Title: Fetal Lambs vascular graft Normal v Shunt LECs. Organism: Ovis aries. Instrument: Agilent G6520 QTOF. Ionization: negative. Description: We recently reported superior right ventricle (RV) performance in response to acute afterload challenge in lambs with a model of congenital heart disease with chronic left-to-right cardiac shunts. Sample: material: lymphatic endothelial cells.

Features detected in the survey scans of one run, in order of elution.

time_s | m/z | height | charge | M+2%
1219 | 176.045 | 1.1e3 | - | -
1219 | 234.920 | 9.4e2 | - | -
1220 | 254.900 | 1.6e3 | - | -
1220 | 236.995 | 1.2e3 | - | -
1222 | 138.870 | 8.8e2 | - | -
1223 | 166.023 | 1.7e3 | - | -
1223 | 176.977 | 1.1e3 | - | -
1223 | 300.991 | 1.0e3 | - | -
1224 | 141.016 | 1.6e3 | - | -
1224 | 252.901 | 1.2e3 | - | -
1224 | 122.967 | 1.2e3 | - | -
1224 | 161.005 | 8.6e2 | - | -
1225 | 410.855 | 1.2e3 | - | -
1226 | 192.880 | 1.4e3 | - | -
1226 | 422.850 | 8.4e2 | - | -
1227 | 284.265 | 1.0e3 | - | -
1227 | 338.897 | 9.8e2 | - | -
1230 | 278.943 | 1.2e3 | - | -
1230 | 403.551 | 9.3e2 | - | -
1230 | 473.263 | 8.6e2 | - | -
1231 | 338.892 | 1.0e3 | - | -
1231 | 521.985 | 9.6e2 | - | -
1231 | 227.200 | 8.3e2 | - | -
1231 | 138.940 | 8.3e2 | - | -
1233 | 196.883 | 1.5e3 | - | -
1233 | 335.898 | 1.3e3 | - | -
1235 | 440.861 | 1.1e3 | - | -
1235 | 236.997 | 9.3e2 | - | -
1235 | 286.910 | 9.3e2 | - | -
1235 | 265.032 | 8.3e2 | - | -
1236 | 223.022 | 1.3e3 | - | -
1237 | 194.888 | 1.6e3 | - | -
1237 | 184.985 | 1.6e3 | - | -
1238 | 116.071 | 8.1e2 | - | -
1241 | 335.901 | 1.4e3 | - | -
1241 | 370.870 | 1.3e3 | - | -
1242 | 440.855 | 1.4e3 | - | -
1242 | 234.921 | 1.1e3 | - | -
1242 | 311.169 | 9.1e2 | - | -
1242 | 280.943 | 8.9e2 | - | -
1242 | 319.229 | 8.4e2 | - | -
1242 | 257.923 | 8.1e2 | - | -
1243 | 193.027 | 1.6e3 | - | -
1243 | 521.978 | 1.0e3 | - | -
1244 | 265.036 | 9.3e2 | - | -
1244 | 205.014 | 8.4e2 | - | -
1245 | 397.866 | 1.6e3 | - | -
1246 | 311.455 | 1.5e3 | - | -
1247 | 623.916 | 1.1e3 | 1 | -
1247 | 251.017 | 1.1e3 | - | -
1247 | 443.257 | 8.9e2 | - | -
1247 | 250.019 | 8.6e2 | - | -
1247 | 424.840 | 8.2e2 | - | -
1248 | 293.889 | 1.2e3 | - | -
1248 | 535.807 | 9.8e2 | - | -
1248 | 218.926 | 8.2e2 | - | -
1249 | 216.924 | 1.1e3 | - | -
1250 | 274.880 | 9.0e2 | - | -
1251 | 209.006 | 9.4e2 | - | -
1252 | 192.883 | 1.7e3 | - | -
1252 | 186.976 | 9.5e2 | - | -
1252 | 422.845 | 9.3e2 | - | -
1252 | 354.852 | 8.7e2 | - | -
1254 | 216.921 | 1.3e3 | - | -
1254 | 136.872 | 1.0e3 | - | -
1254 | 294.889 | 8.2e2 | - | -
1255 | 276.945 | 1.3e3 | - | -
1255 | 170.831 | 9.6e2 | - | -
1256 | 638.029 | 9.3e2 | - | -
1256 | 521.973 | 8.2e2 | - | -
1258 | 191.013 | 9.4e2 | - | -
1258 | 406.862 | 8.2e2 | - | -
1259 | 257.918 | 8.8e2 | - | -
1260 | 196.884 | 1.4e3 | - | -
1260 | 176.045 | 9.3e2 | - | -
1260 | 291.200 | 9.0e2 | - | -
1261 | 174.954 | 1.7e3 | - | -
1262 | 256.898 | 1.3e3 | - | -
1262 | 443.260 | 9.1e2 | - | -
1263 | 414.850 | 1.8e3 | - | -
1263 | 1062.015 | 8.6e2 | - | -
1264 | 274.878 | 9.1e2 | - | -
1265 | 193.026 | 1.5e3 | - | -
1265 | 170.833 | 1.3e3 | - | -
1265 | 236.993 | 9.9e2 | - | -
1265 | 265.037 | 9.2e2 | - | -
1266 | 248.970 | 1.3e3 | - | -
1266 | 254.950 | 8.5e2 | - | -
1267 | 410.849 | 1.3e3 | - | -
1268 | 436.858 | 1.6e3 | 1 | -
1268 | 191.009 | 8.3e2 | - | -
1269 | 311.166 | 1.2e3 | - | -
1269 | 265.033 | 9.5e2 | - | -
1269 | 406.865 | 8.8e2 | - | -
1270 | 166.020 | 1.4e3 | - | -
1271 | 398.861 | 1.5e3 | - | -
1271 | 252.904 | 1.3e3 | - | -
1272 | 473.845 | 1.1e3 | - | -
1272 | 265.037 | 8.5e2 | - | -
1273 | 518.848 | 1.0e3 | - | -
1274 | 300.988 | 8.4e2 | - | -
1275 | 257.922 | 1.0e3 | - | -
1275 | 325.184 | 8.3e2 | - | -
1275 | 286.913 | 8.2e2 | - | -
1278 | 192.881 | 1.6e3 | - | -
1278 | 134.964 | 1.5e3 | - | -
1278 | 223.022 | 1.3e3 | - | -
1278 | 518.841 | 9.9e2 | - | -
1278 | 191.014 | 9.0e2 | - | -
1278 | 198.959 | 9.0e2 | - | -
1279 | 280.937 | 1.0e3 | - | -
1279 | 222.023 | 1.0e3 | - | -
1279 | 338.983 | 8.9e2 | - | -
1280 | 276.944 | 1.5e3 | - | -
1280 | 176.971 | 1.3e3 | - | -
1280 | 233.038 | 9.8e2 | - | -
1281 | 310.901 | 1.8e3 | - | -
1281 | 395.869 | 1.3e3 | - | -
1281 | 252.905 | 1.1e3 | - | -
1281 | 424.843 | 9.2e2 | - | -
1282 | 176.045 | 9.7e2 | - | -
1282 | 430.834 | 8.9e2 | - | -
1282 | 442.854 | 8.2e2 | - | -
1284 | 196.887 | 9.2e2 | - | -
1285 | 166.023 | 1.1e3 | - | -
1285 | 171.140 | 1.1e3 | - | -
1285 | 396.217 | 9.5e2 | - | -
1286 | 358.875 | 9.8e2 | - | -
1287 | 176.928 | 1.1e3 | - | -
1287 | 274.882 | 1.0e3 | 3 | -
1287 | 264.032 | 8.9e2 | - | -
1287 | 442.011 | 8.7e2 | - | -
1288 | 410.856 | 1.4e3 | - | -
1289 | 440.859 | 1.6e3 | - | -
1290 | 414.854 | 1.7e3 | - | -
1290 | 294.888 | 1.4e3 | - | -
1291 | 311.169 | 1.1e3 | - | -
1291 | 116.073 | 8.4e2 | - | -
1292 | 196.880 | 1.5e3 | - | -
1292 | 218.922 | 9.0e2 | - | -
1292 | 191.009 | 8.6e2 | - | -
1292 | 325.181 | 8.6e2 | - | -
1293 | 416.804 | 1.0e3 | - | -
1294 | 1031.981 | 1.3e3 | - | -
1294 | 305.218 | 9.5e2 | - | -
1294 | 254.949 | 9.1e2 | - | -
1294 | 445.185 | 8.6e2 | - | -
1294 | 462.898 | 8.4e2 | - | -
1295 | 222.027 | 1.1e3 | - | -
1295 | 997.010 | 8.4e2 | - | -
1296 | 276.948 | 1.6e3 | - | -
1296 | 233.040 | 1.0e3 | - | -
1296 | 434.880 | 8.8e2 | - | -
1297 | 134.965 | 1.4e3 | - | -
1297 | 233.034 | 8.8e2 | - | -
1299 | 552.815 | 8.9e2 | - | -
1300 | 193.024 | 1.4e3 | - | -
1301 | 335.900 | 1.6e3 | - | -
1301 | 176.972 | 1.5e3 | - | -
1303 | 176.930 | 1.1e3 | - | -
1303 | 286.910 | 8.7e2 | - | -
1304 | 594.776 | 8.3e2 | - | -
1305 | 236.994 | 8.6e2 | - | -
1305 | 325.182 | 8.1e2 | - | -
1306 | 282.251 | 1.5e3 | - | -
1308 | 535.806 | 1.3e3 | - | -
1308 | 612.787 | 8.4e2 | - | -
1309 | 166.022 | 1.2e3 | - | -
1309 | 234.922 | 1.2e3 | - | -
1309 | 457.829 | 8.8e2 | - | -
1310 | 171.137 | 1.3e3 | - | -
1310 | 294.887 | 9.2e2 | - | -
1310 | 198.956 | 9.0e2 | - | -
1311 | 278.943 | 1.3e3 | - | -
1311 | 186.976 | 9.6e2 | - | -
1311 | 443.256 | 9.1e2 | - | -
1311 | 305.216 | 8.9e2 | - | -
1311 | 203.016 | 8.9e2 | - | -
1312 | 358.874 | 8.5e2 | - | -
1313 | 193.028 | 1.7e3 | - | -
1313 | 172.830 | 1.0e3 | - | -
1313 | 253.026 | 8.9e2 | - | -
1314 | 134.966 | 1.5e3 | - | -
1314 | 236.993 | 1.1e3 | - | -
1314 | 186.974 | 1.0e3 | - | -
1314 | 430.839 | 8.7e2 | - | -
1315 | 256.236 | 1.2e3 | - | -
1315 | 138.940 | 9.8e2 | - | -
1315 | 577.817 | 9.3e2 | - | -
1315 | 406.865 | 9.2e2 | - | -
1315 | 458.830 | 8.6e2 | - | -
1315 | 354.855 | 8.1e2 | - | -
1316 | 300.991 | 1.3e3 | - | -
1317 | 280.944 | 8.9e2 | - | -
1317 | 338.976 | 8.5e2 | - | -
1317 | 161.006 | 8.4e2 | - | -
1318 | 209.005 | 1.0e3 | - | -
1319 | 408.864 | 1.1e3 | - | -
1319 | 212.941 | 9.0e2 | - | -
1320 | 436.857 | 1.6e3 | - | -
1322 | 257.923 | 1.3e3 | - | -
1322 | 280.240 | 9.3e2 | - | -
1322 | 338.971 | 9.3e2 | - | -
1323 | 176.972 | 1.6e3 | - | -
1323 | 278.941 | 1.1e3 | - | -
1324 | 170.833 | 1.2e3 | - | -
1324 | 236.995 | 1.1e3 | - | -
1325 | 214.917 | 8.5e2 | - | -
1326 | 866.004 | 1.0e3 | - | -
1326 | 457.827 | 9.4e2 | - | -
1326 | 422.845 | 8.7e2 | - | -
1326 | 318.892 | 8.2e2 | - | -
1327 | 325.184 | 9.5e2 | - | -
1327 | 115.076 | 8.2e2 | - | -
1328 | 460.903 | 8.3e2 | - | -
1329 | 438.853 | 1.7e3 | - | -
1329 | 300.989 | 9.0e2 | - | -
1330 | 434.879 | 9.7e2 | - | -
1331 | 656.790 | 8.2e2 | - | -
1332 | 193.025 | 1.7e3 | - | -
1332 | 134.964 | 1.7e3 | - | -
1332 | 410.850 | 1.5e3 | - | -
1333 | 274.877 | 1.3e3 | - | -
1333 | 276.944 | 1.3e3 | - | -
1334 | 223.022 | 1.6e3 | - | -
1334 | 536.806 | 1.4e3 | - | -
1334 | 222.025 | 1.1e3 | - | -
1334 | 138.938 | 8.1e2 | - | -
1336 | 218.924 | 1.1e3 | - | -
1337 | 192.883 | 1.7e3 | - | -
1337 | 248.970 | 1.2e3 | - | -
1339 | 424.839 | 1.1e3 | - | -
1341 | 338.895 | 1.6e3 | - | -
1341 | 430.833 | 9.1e2 | - | -
1341 | 264.033 | 8.5e2 | - | -
1341 | 280.234 | 8.2e2 | - | -
1342 | 265.032 | 1.3e3 | - | -
1342 | 318.898 | 9.8e2 | - | -
1343 | 274.882 | 1.4e3 | - | -
1343 | 406.863 | 1.0e3 | - | -
1343 | 552.823 | 1.0e3 | - | -
1343 | 305.219 | 8.8e2 | - | -
1344 | 193.029 | 1.5e3 | - | -
1345 | 176.042 | 1.0e3 | - | -
1346 | 214.916 | 8.5e2 | - | -
1346 | 442.859 | 8.3e2 | - | -
1347 | 436.856 | 1.8e3 | - | -
1347 | 370.868 | 1.7e3 | - | -
1347 | 256.237 | 1.1e3 | - | -
1347 | 434.872 | 1.1e3 | - | -
1347 | 227.201 | 8.1e2 | - | -
1348 | 257.923 | 1.3e3 | - | -
1348 | 517.849 | 8.6e2 | - | -
1348 | 430.838 | 8.1e2 | - | -
1350 | 193.027 | 1.5e3 | - | -
1350 | 252.904 | 1.4e3 | - | -
1350 | 291.200 | 1.0e3 | - | -
1350 | 305.217 | 8.5e2 | - | -
1351 | 276.945 | 1.7e3 | - | -
1351 | 248.970 | 1.4e3 | - | -
1351 | 408.860 | 1.4e3 | - | -
1352 | 264.032 | 1.1e3 | - | -
1352 | 457.833 | 1.1e3 | - | -
1352 | 280.941 | 9.9e2 | - | -
1352 | 251.016 | 8.3e2 | - | -
1353 | 533.807 | 8.3e2 | - | -
1354 | 171.135 | 1.2e3 | - | -
1354 | 594.775 | 1.1e3 | - | -
1355 | 176.973 | 1.5e3 | - | -
1355 | 293.890 | 1.5e3 | - | -
1355 | 250.017 | 1.1e3 | - | -
1356 | 338.979 | 9.0e2 | - | -
1356 | 209.007 | 8.8e2 | - | -
1357 | 311.168 | 1.0e3 | - | -
1358 | 500.853 | 1.1e3 | - | -
1359 | 265.032 | 1.3e3 | - | -
1359 | 396.219 | 8.5e2 | - | -
1360 | 166.020 | 8.7e2 | - | -
1360 | 594.779 | 8.5e2 | - | -
1360 | 399.861 | 8.1e2 | - | -
1361 | 280.234 | 1.0e3 | - | -
1361 | 233.039 | 9.2e2 | - | -
1362 | 439.865 | 1.0e3 | - | -
1362 | 259.920 | 8.8e2 | - | -
1363 | 294.889 | 1.2e3 | - | -
1363 | 233.922 | 1.0e3 | - | -
1364 | 192.884 | 1.6e3 | - | -
1364 | 276.944 | 1.5e3 | - | -
1364 | 457.829 | 1.2e3 | - | -
1365 | 116.072 | 8.9e2 | - | -
1365 | 166.024 | 8.2e2 | - | -
1367 | 276.948 | 1.3e3 | - | -
1367 | 807.996 | 1.2e3 | - | -
1368 | 222.028 | 1.2e3 | - | -
1368 | 254.945 | 9.0e2 | - | -
1369 | 220.923 | 9.4e2 | - | -
1369 | 209.007 | 8.5e2 | - | -
1370 | 436.859 | 1.8e3 | - | -
1371 | 264.035 | 1.1e3 | - | -
1371 | 455.834 | 1.0e3 | - | -
1372 | 218.922 | 1.1e3 | - | -
1372 | 256.236 | 8.7e2 | - | -
1373 | 196.881 | 1.6e3 | - | -
1373 | 415.869 | 8.5e2 | - | -
1374 | 457.835 | 1.0e3 | - | -
1375 | 236.997 | 1.0e3 | - | -
1376 | 358.878 | 1.5e3 | - | -
1377 | 338.974 | 8.4e2 | - | -
1378 | 216.923 | 1.5e3 | - | -
1378 | 430.835 | 9.8e2 | - | -
1378 | 243.969 | 8.7e2 | - | -
1379 | 253.025 | 1.1e3 | - | -
1379 | 498.876 | 8.8e2 | - | -
1379 | 318.898 | 8.1e2 | - | -
1380 | 319.229 | 8.6e2 | - | -
1380 | 325.185 | 8.4e2 | - | -
1380 | 254.953 | 8.3e2 | - | -
1380 | 477.837 | 8.3e2 | - | -
1381 | 282.253 | 1.3e3 | - | -
1381 | 233.925 | 1.1e3 | - | -
1381 | 445.183 | 8.7e2 | - | -
1381 | 443.251 | 8.3e2 | - | -
1382 | 533.811 | 1.2e3 | - | -
1382 | 259.923 | 1.0e3 | - | -
1383 | 274.881 | 1.4e3 | - | -
1385 | 192.993 | 1.5e3 | - | -
1385 | 264.032 | 1.1e3 | - | -
1385 | 448.881 | 8.3e2 | - | -
1387 | 227.200 | 9.4e2 | - | -
1388 | 254.949 | 1.2e3 | - | -
1390 | 252.905 | 1.4e3 | - | -
1390 | 533.815 | 8.7e2 | - | -
1391 | 233.039 | 1.0e3 | - | -
1392 | 196.880 | 1.5e3 | - | -
1392 | 413.849 | 1.0e3 | - | -
1393 | 594.770 | 1.1e3 | 1 | -
1393 | 166.021 | 9.0e2 | - | -
1394 | 212.940 | 1.1e3 | - | -
1395 | 176.929 | 1.5e3 | - | -
1395 | 300.994 | 1.0e3 | - | -
1395 | 765.096 | 9.8e2 | 2 | -
1395 | 415.868 | 8.9e2 | - | -
1396 | 396.217 | 8.8e2 | - | -
1397 | 416.871 | 8.8e2 | - | -
1398 | 441.243 | 8.3e2 | - | -
1399 | 500.851 | 1.3e3 | - | -
1399 | 282.253 | 1.2e3 | - | -
1400 | 276.946 | 1.7e3 | - | -
1400 | 656.789 | 1.4e3 | - | -
1400 | 434.871 | 1.2e3 | 1 | -
1401 | 196.884 | 1.2e3 | - | -
1401 | 442.857 | 9.5e2 | - | -
1401 | 765.103 | 8.4e2 | - | -
1402 | 176.970 | 1.6e3 | - | -
1402 | 577.817 | 1.1e3 | - | -
1402 | 280.939 | 1.0e3 | - | -
1402 | 198.956 | 1.0e3 | - | -
1402 | 413.842 | 1.0e3 | - | -
1402 | 205.012 | 9.5e2 | - | -
1402 | 499.845 | 8.6e2 | - | -
1403 | 214.917 | 8.9e2 | - | -
1404 | 209.005 | 9.7e2 | - | -
1405 | 257.922 | 1.1e3 | - | -
1406 | 218.923 | 1.5e3 | - | -
1406 | 294.889 | 1.4e3 | - | -
1406 | 236.995 | 1.1e3 | - | -
1406 | 380.904 | 8.1e2 | - | -
1407 | 265.033 | 1.5e3 | - | -
1407 | 439.868 | 1.1e3 | - | -
1408 | 354.852 | 1.2e3 | - | -
1410 | 430.833 | 1.0e3 | - | -
1410 | 441.865 | 8.9e2 | - | -
1410 | 259.920 | 8.8e2 | - | -
1411 | 205.017 | 8.5e2 | - | -
1412 | 408.861 | 1.6e3 | - | -
1412 | 318.893 | 1.1e3 | - | -
1412 | 172.830 | 9.5e2 | - | -
1413 | 536.806 | 1.4e3 | - | -
1413 | 248.970 | 9.9e2 | - | -
1413 | 305.217 | 8.9e2 | - | -
1415 | 233.923 | 1.2e3 | - | -
1415 | 458.830 | 1.2e3 | - | -
1415 | 161.004 | 1.1e3 | - | -
1415 | 233.041 | 1.1e3 | - | -
1416 | 406.864 | 9.4e2 | - | -
1417 | 370.869 | 1.8e3 | - | -
1417 | 256.898 | 1.2e3 | - | -
1417 | 325.185 | 9.2e2 | - | -
1418 | 656.792 | 1.1e3 | - | -
1418 | 396.215 | 1.0e3 | 1 | -
1418 | 253.028 | 9.7e2 | - | -
1418 | 199.170 | 8.8e2 | - | -
1418 | 259.918 | 8.7e2 | - | -
1419 | 358.876 | 1.1e3 | - | -
1419 | 533.810 | 1.0e3 | - | -
1419 | 137.937 | 9.6e2 | - | -
1419 | 413.849 | 9.3e2 | - | -
1419 | 580.814 | 9.0e2 | - | -
1419 | 214.921 | 8.5e2 | - | -
1420 | 251.016 | 9.5e2 | - | -
